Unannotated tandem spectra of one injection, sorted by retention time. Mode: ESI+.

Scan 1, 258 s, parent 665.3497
strong (>30%): 163.0743 360.3225
medium (5-30%): 119.0859 133.0644 149.0228 237.1618 301.1420 343.1528 360.2148 665.3416

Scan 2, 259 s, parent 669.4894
strong (>30%): 360.3233 669.4902
medium (5-30%): 163.0765 237.1638 411.1831 486.4331 610.4205 665.3500 665.4647 665.4978

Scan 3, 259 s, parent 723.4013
strong (>30%): 669.4950 723.3995
medium (5-30%): 59.0633 360.3239 486.4223 610.4169 665.3495 665.4562 665.4930 669.5764

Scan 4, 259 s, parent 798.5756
strong (>30%): 391.2836 780.5514
medium (5-30%): 149.0227 167.0340 184.0726 279.1598 610.4189 669.4922 723.4073 723.5137

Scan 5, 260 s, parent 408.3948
strong (>30%): 149.0227 312.3255 391.2858
medium (5-30%): 167.0326 279.1592
weak (<5%): 57.0723 71.0871 195.1208 251.0492 380.2844

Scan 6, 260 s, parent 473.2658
strong (>30%): 149.0223 312.3272 391.2850
medium (5-30%): 59.0627 167.0328 279.1611 473.2656
weak (<5%): 195.1206 408.2956 408.3825

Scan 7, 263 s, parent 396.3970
strong (>30%): 59.0623 337.2209 338.3397 350.3439
medium (5-30%): 101.0587 203.1275 309.2292 321.3146 338.2165 354.2547

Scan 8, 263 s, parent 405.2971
strong (>30%): 337.2240 338.3436 350.3442 396.2576
medium (5-30%): 149.0238 303.3028 321.3120 354.2469 354.3422 405.3009

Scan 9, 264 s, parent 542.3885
strong (>30%): 327.2019 337.2188 338.3436 350.3433 419.3184 512.3432 512.4166 542.3936
medium (5-30%): 439.2058 495.2635

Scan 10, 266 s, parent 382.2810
strong (>30%): 324.3279
medium (5-30%): 59.0624 87.0448 231.1597 289.2012 342.0975 359.2038 359.3705 382.2850
weak (<5%): 324.2361

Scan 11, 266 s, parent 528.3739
strong (>30%): 324.3249 382.2858 395.2632 412.2915 528.3664
medium (5-30%): 175.1331 203.1262 359.2038 382.2448 412.2429

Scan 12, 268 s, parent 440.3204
strong (>30%): 149.0227
medium (5-30%): 59.0524 87.0460 279.1643 337.2094 425.2299 425.3164 425.3642 425.4209
weak (<5%): 203.1254

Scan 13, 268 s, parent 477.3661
strong (>30%): 59.0628 149.0218 440.2910 440.4074
medium (5-30%): 205.0841 279.1584 425.2956 425.4486 440.3333 477.3723

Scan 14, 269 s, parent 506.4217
strong (>30%): 88.1120 149.0225 337.2217 440.2817 440.3084 477.2626
medium (5-30%): 203.1346 405.3794 425.2869 425.3336

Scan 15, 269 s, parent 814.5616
strong (>30%): 184.0731 780.5552 798.5644 814.5589
medium (5-30%): 391.2852 580.5452 695.5170 796.5560
weak (<5%): 512.4454 778.5319

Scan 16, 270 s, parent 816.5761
strong (>30%): 780.5575 798.5632 814.5626 816.5707
medium (5-30%): 184.0724 391.2831 580.5414 695.5146 796.5514
weak (<5%): 636.4470

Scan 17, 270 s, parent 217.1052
strong (>30%): 217.1059
medium (5-30%): 59.0476 59.0650 98.9738 158.0093
weak (<5%): 176.0188 176.0300

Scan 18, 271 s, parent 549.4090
strong (>30%): 478.3896
medium (5-30%): 336.1828 360.3261 418.1615 549.4124
weak (<5%): 133.1002 362.0980 435.3423 489.2413 532.4192

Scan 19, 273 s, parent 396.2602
strong (>30%): 59.0618 149.0216 150.0261 151.0275 393.2945
medium (5-30%): 101.0584 167.0299 168.0351 169.0367 393.3677

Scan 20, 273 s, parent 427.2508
strong (>30%): 417.1584
medium (5-30%): 149.0231 229.0023 335.1807 361.0943 419.1629 419.3161
weak (<5%): 223.0512 279.1074 305.0319

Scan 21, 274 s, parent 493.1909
strong (>30%): 417.1600 473.2218
medium (5-30%): 147.0197 147.1160 165.0303 229.0022 305.0339 361.0970 493.1915
weak (<5%): 223.0495

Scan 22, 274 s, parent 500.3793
strong (>30%): 417.1600 473.2209
medium (5-30%): 165.0296 223.0540 305.0360 361.0963 483.3495 493.1909 500.3831
weak (<5%): 241.0675

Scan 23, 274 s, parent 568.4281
strong (>30%): 417.1582 568.4280
medium (5-30%): 305.0317 361.0950 473.2182 476.3670 483.3479 493.1924 500.3789
weak (<5%): 338.2615

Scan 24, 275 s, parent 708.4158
strong (>30%): 621.3101
medium (5-30%): 88.1118 417.1586 561.4858 568.4234 638.3404 708.4116
weak (<5%): 377.0908 509.1852 568.4486

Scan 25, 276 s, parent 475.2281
strong (>30%): 417.1581 419.1629
medium (5-30%): 361.0945 418.1619 467.2424 475.2227
weak (<5%): 147.0196 147.1154 229.0026 363.1006

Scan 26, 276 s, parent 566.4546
strong (>30%): 417.1593 419.1606 566.4517
medium (5-30%): 418.1613 467.2439 475.2265
weak (<5%): 104.1068 184.0730 229.0028 363.1029

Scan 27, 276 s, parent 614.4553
strong (>30%): 417.1608 566.4536 605.3156 614.4484
medium (5-30%): 418.1655 419.1679 475.2286 605.4551
weak (<5%): 399.2928 555.3867

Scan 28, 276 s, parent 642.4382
strong (>30%): 417.1584 566.4573 605.3171 614.4532 625.4153 642.4348
medium (5-30%): 119.0846 419.1665 475.2280 555.3774

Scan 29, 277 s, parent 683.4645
strong (>30%): 643.2915
medium (5-30%): 184.0735 500.4388 623.3146 649.5183 663.5359 676.4875 683.4700
weak (<5%): 566.4626 624.4275

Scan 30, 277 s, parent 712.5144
strong (>30%): 623.3152 643.2914 683.5044
medium (5-30%): 184.0728 500.4471 622.3152 624.4288 663.5438 676.4893 683.3811

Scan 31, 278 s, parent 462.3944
strong (>30%): 138.0879 427.2533 444.3889 462.3976
medium (5-30%): 228.9945 268.3103 427.2771
weak (<5%): 133.0599 159.0635 203.1105

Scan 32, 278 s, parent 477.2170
strong (>30%): 335.1742 361.0959 417.1563
medium (5-30%): 215.1419 223.0504 271.2058 279.1144 305.0313 427.2513 444.3965

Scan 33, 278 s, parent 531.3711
strong (>30%): 279.1161 335.1808 361.0970 417.1609
medium (5-30%): 215.1441 223.0517 271.2046 305.0328 427.2530 444.3830

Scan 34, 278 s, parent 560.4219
strong (>30%): 279.1152 335.1765 361.0982 417.1651
medium (5-30%): 215.1435 223.0553 271.2061 305.0383 444.3817 560.4266

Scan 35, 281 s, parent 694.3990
strong (>30%): 679.3646 694.4008
medium (5-30%): 74.0981 579.5344
weak (<5%): 184.0731 621.3113 689.3507

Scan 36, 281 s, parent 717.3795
strong (>30%): 579.5337 679.3660 694.3965
medium (5-30%): 694.5504
weak (<5%): 97.0762 184.0716 621.3187 689.3522 717.3881

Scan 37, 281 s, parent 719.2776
strong (>30%): 184.0734 579.5333 679.3640 694.3987 719.2762
medium (5-30%): 621.3054 694.5522 717.3804
weak (<5%): 689.3535 717.5544

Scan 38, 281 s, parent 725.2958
strong (>30%): 184.0728 643.2927 679.3616 694.3992 719.2747 719.5698
medium (5-30%): 579.5316 717.5490 719.3896 725.2905

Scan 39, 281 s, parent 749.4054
strong (>30%): 129.1016 643.2897 679.3659 694.4027 719.2781 719.5707
medium (5-30%): 184.0736 579.5291 725.3036 749.4006

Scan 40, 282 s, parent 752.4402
strong (>30%): 132.1387 643.2950 719.2770 719.5746 752.4340
medium (5-30%): 579.5347 679.3610 694.3973 725.2888 749.4058

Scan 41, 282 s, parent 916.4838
strong (>30%): 621.3084 638.3372 719.2818
medium (5-30%): 565.2493 643.2946 679.3658 719.5751 737.2853 752.4380 916.4899

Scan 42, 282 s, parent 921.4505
strong (>30%): 621.3115 638.3354 643.2912 719.2811 921.4448
medium (5-30%): 301.1427 509.1901 565.2499 737.2878 752.4418

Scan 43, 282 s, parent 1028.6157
strong (>30%): 621.3109 638.3384 643.2930
medium (5-30%): 301.1418 565.2493 719.2814 921.4462 1028.6029
weak (<5%): 391.2840 509.1875

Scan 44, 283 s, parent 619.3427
strong (>30%): 509.1844 565.2498
medium (5-30%): 223.0520 279.1140 335.1777 397.0591 453.1229
weak (<5%): 215.1432 241.0644 271.2050

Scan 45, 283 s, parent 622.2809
strong (>30%): 509.1855 510.1884 566.2512
medium (5-30%): 223.0518 279.1152 335.1777 336.1811 453.1237 454.1267 565.2485

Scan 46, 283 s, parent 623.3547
strong (>30%): 454.1274 510.1901 511.1920 566.2527 567.2546
medium (5-30%): 223.0524 280.1183 453.1237 455.1299 509.1867

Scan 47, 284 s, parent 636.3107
strong (>30%): 623.3173
medium (5-30%): 223.0515 454.1288 455.1286 510.1880 511.1913 567.2505
weak (<5%): 224.0547 280.1167 566.2531

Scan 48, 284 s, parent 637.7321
strong (>30%): 509.1846 565.2469 621.3096
medium (5-30%): 223.0518 271.2057 279.1148 335.1779 453.1224 623.3193
weak (<5%): 215.1430

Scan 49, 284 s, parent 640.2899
strong (>30%): 623.3154
medium (5-30%): 453.1240 509.1854 510.1889 511.1913 566.2510 567.2540 621.3137 622.3142
weak (<5%): 455.1287

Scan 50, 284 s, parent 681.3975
strong (>30%): 565.2477 621.3094
medium (5-30%): 279.1153 335.1778 453.1234 509.1852 511.1936 623.3183
weak (<5%): 271.2055 622.3190

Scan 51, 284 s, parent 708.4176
strong (>30%): 708.4136
medium (5-30%): 88.1129 509.1856 565.2501 621.3101
weak (<5%): 223.0525 279.1152 335.1779 453.1235 706.1542

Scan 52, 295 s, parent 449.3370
strong (>30%): 59.0623 413.2675
medium (5-30%): 149.0228 301.1391 391.2869 449.3392
weak (<5%): 279.1612

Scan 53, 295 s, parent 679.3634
strong (>30%): 621.3128 679.3645
medium (5-30%): 59.0623 509.1863 565.2482 638.3342
weak (<5%): 279.1130 335.1784 453.1237 535.2363

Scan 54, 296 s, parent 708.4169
strong (>30%): 621.3113 679.3657 708.4167
medium (5-30%): 88.1124 509.1882 565.2499
weak (<5%): 638.3305 638.3557

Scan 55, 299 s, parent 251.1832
strong (>30%): 59.0491 149.0222 249.1804 251.1806
medium (5-30%): 117.0965 121.0300 166.1272 249.1993
weak (<5%): 55.0208 57.0440

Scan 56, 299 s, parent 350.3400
strong (>30%): 149.0223 338.3434 350.3406
medium (5-30%): 205.0820 303.3031 313.1488 321.3205 338.2124 338.2361 338.2811

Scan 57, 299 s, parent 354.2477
strong (>30%): 337.2213 338.3430 350.3442
medium (5-30%): 59.0513 87.0456 149.0215 175.1319 284.2935 313.1526 338.2247

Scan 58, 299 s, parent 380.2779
strong (>30%): 354.3741
medium (5-30%): 102.1273 284.2938 337.2213 338.3400 350.3421 354.2474
weak (<5%): 149.0235 309.2297 354.2931

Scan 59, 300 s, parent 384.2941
strong (>30%): 354.3755 367.2689
medium (5-30%): 59.0511 175.1320 301.1414 302.1461 337.2244 350.3372 380.2777 384.2989

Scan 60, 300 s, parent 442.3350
strong (>30%): 149.0221 354.3720 367.2699 383.3324 425.3215 433.3315
medium (5-30%): 233.1760 301.1430 384.2947 384.3370

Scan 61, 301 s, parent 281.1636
strong (>30%): 149.0233 150.0255 151.0281
medium (5-30%): 121.0293 123.0327 206.0878 207.0903 281.1599
weak (<5%): 122.0334

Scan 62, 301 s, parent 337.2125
strong (>30%): 59.0627 151.0283
medium (5-30%): 149.0244 150.0260 207.0880
weak (<5%): 206.0884 281.1656 281.1913

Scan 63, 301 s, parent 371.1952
strong (>30%): 59.0617 149.0226 150.0261 151.0276
medium (5-30%): 205.0816 206.0892 207.0904 281.1626 337.2027 337.2262

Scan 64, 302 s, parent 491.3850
strong (>30%): 59.0628 149.0218 165.0911 337.2100 393.2944 415.2747 415.3496 428.3926 446.3667 446.4018

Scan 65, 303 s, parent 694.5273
strong (>30%): 301.1421 413.2678 579.5374
medium (5-30%): 474.4700 492.4804 691.4199
weak (<5%): 446.3655 579.2941 691.4976

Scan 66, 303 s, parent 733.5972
strong (>30%): 675.5452
medium (5-30%): 184.0731 579.5342 733.5965
weak (<5%): 694.5295

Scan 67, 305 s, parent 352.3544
strong (>30%): 340.3586 352.3576
medium (5-30%): 74.0979

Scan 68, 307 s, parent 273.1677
strong (>30%): 149.0238 235.1689 273.1670
medium (5-30%): 179.1045
weak (<5%): 256.2706

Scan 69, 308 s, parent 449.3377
strong (>30%): 59.0628 413.2680
medium (5-30%): 301.1429 449.3384
weak (<5%): 327.0797

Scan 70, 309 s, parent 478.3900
strong (>30%): 88.1127 413.2654 449.3402
medium (5-30%): 301.1422 478.3929

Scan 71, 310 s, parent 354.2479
strong (>30%): 59.0515 149.0238 337.2290
medium (5-30%): 87.0431 117.0912 121.0270 175.1279 309.2336
weak (<5%): 57.0768 205.1335

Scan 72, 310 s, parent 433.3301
strong (>30%): 71.0868 149.0232 337.2198 354.2449 366.2227 366.2612 366.3666
medium (5-30%): 127.1493 354.3569 366.2897

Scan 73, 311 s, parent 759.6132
strong (>30%): 701.5590
medium (5-30%): 184.0725 664.4681 723.5434 754.5405 759.6134
weak (<5%): 540.4697 728.5259

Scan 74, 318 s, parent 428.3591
strong (>30%): 324.2502 324.3301
medium (5-30%): 59.0653 102.1272 165.0943 173.1183 307.1686 307.2131 324.1950 324.2268

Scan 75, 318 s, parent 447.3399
strong (>30%): 149.0217 324.2375 324.3304
medium (5-30%): 71.0876 165.0971 167.0346 289.1972 324.1641 324.3130 428.3597

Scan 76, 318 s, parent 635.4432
strong (>30%): 149.0232 324.3281 447.2918 447.3408 447.3623 635.4492
medium (5-30%): 59.0625 307.2009 324.1873 324.2297

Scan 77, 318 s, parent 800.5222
strong (>30%): 184.0734 677.5623 689.5615 800.5283
medium (5-30%): 617.4498 741.4510

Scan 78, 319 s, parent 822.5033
strong (>30%): 822.5122
medium (5-30%): 184.0724 219.1745 564.3426 632.3376 782.5139 817.5497
weak (<5%): 346.1750 688.3967 800.5288

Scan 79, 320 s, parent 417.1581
strong (>30%): 417.1629
medium (5-30%): 57.0733 59.0646 147.1155 215.1374 229.0029 229.0178 335.1708 335.1839 361.0920

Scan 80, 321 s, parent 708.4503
strong (>30%): 704.5248
medium (5-30%): 184.0728 701.5603
weak (<5%): 88.1124

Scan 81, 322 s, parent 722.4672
strong (>30%): 652.4689 711.5383
medium (5-30%): 528.4758
weak (<5%): 184.0728 711.4626

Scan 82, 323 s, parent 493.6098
strong (>30%): 340.3573
medium (5-30%): 187.0362 340.2636 453.3312 453.3460 453.3885
weak (<5%): 102.1265 323.1989 453.2828 453.3080

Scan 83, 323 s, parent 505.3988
strong (>30%): 59.0630 340.3575 453.3385
medium (5-30%): 187.0366 215.1238 340.1945 453.3895 493.3549 493.5964 505.4026

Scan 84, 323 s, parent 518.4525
strong (>30%): 340.3559 453.3353
medium (5-30%): 159.0642 187.0349 493.3554 505.3339 505.3904 505.4128 505.4411 518.4457

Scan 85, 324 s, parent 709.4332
strong (>30%): 653.4419 670.4698 675.4285
medium (5-30%): 184.0730 340.3561 675.5422 709.4335
weak (<5%): 453.3392 518.4490 519.3613

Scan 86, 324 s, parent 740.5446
strong (>30%): 653.4397 670.4724 675.4335
medium (5-30%): 184.0731 518.4622 675.5454 709.4308 740.5493
weak (<5%): 675.4695 709.5842

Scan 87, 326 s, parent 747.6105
strong (>30%): 184.0729 730.5405
medium (5-30%): 301.1416 689.5594 747.6060
weak (<5%): 469.3635 727.5747

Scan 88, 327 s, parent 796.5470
strong (>30%): 774.5677
medium (5-30%): 184.0729 796.5473
weak (<5%): 613.4847 737.4799 749.5562 766.5438 772.5508

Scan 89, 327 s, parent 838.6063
strong (>30%): 804.5557
medium (5-30%): 184.0729 780.5534
weak (<5%): 802.5383 838.6043

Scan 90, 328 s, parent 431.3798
strong (>30%): 429.3747
medium (5-30%): 165.0918 431.3807
weak (<5%): 149.0961 163.1118 177.0913 191.1075 205.1231 219.1396

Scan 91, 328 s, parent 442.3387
strong (>30%): 429.3730
medium (5-30%): 59.0521 165.0909 425.3094 431.3813 442.3347
weak (<5%): 166.0948 175.1323 233.1762 431.2604

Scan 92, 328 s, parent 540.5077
strong (>30%): 429.3716
medium (5-30%): 59.0627 425.3145 431.3784 442.3370 540.5107
weak (<5%): 165.0909 175.1327 205.1321 233.1753

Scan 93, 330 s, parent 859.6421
strong (>30%): 413.2674 689.5637 721.5870 727.5788 785.5891
medium (5-30%): 184.0726 738.5491 767.5474 767.5829 785.6364

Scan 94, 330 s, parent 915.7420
strong (>30%): 413.2682 469.3585 689.5672 721.5878 727.5773 859.6108
medium (5-30%): 469.3263 785.5448 785.5853 859.5298

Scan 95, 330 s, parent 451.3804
strong (>30%): 57.0722 59.0624 165.0921 451.3769
medium (5-30%): 60.0653 151.0744 247.1731 279.1929 307.2280 335.2539

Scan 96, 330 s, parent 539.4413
strong (>30%): 59.0628 409.3297 451.3795
medium (5-30%): 88.1130 151.0779 165.0895 177.0883 179.1104 451.2779 451.3464

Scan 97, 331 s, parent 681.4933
strong (>30%): 59.0624 219.1722 451.3549 451.3827 522.4228 539.4691 539.5225 621.3112 681.4833
medium (5-30%): 251.1639

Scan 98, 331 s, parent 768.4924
strong (>30%): 754.5399
medium (5-30%): 184.0729
weak (<5%): 709.4232

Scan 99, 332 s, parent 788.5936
strong (>30%): 730.5408
medium (5-30%): 184.0727 754.5405 768.5428 788.5908
weak (<5%): 709.4210

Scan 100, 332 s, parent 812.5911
strong (>30%): 730.5413 754.5392
medium (5-30%): 184.0728 788.5922 812.5973
weak (<5%): 768.5222 794.6131

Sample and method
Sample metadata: method: QTOF positive mode; run type: pooled QC
Study: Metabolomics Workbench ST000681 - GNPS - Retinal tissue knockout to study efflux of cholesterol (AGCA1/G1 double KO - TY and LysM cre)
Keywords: Metabolomics Workbench, ST000681, MS analysis
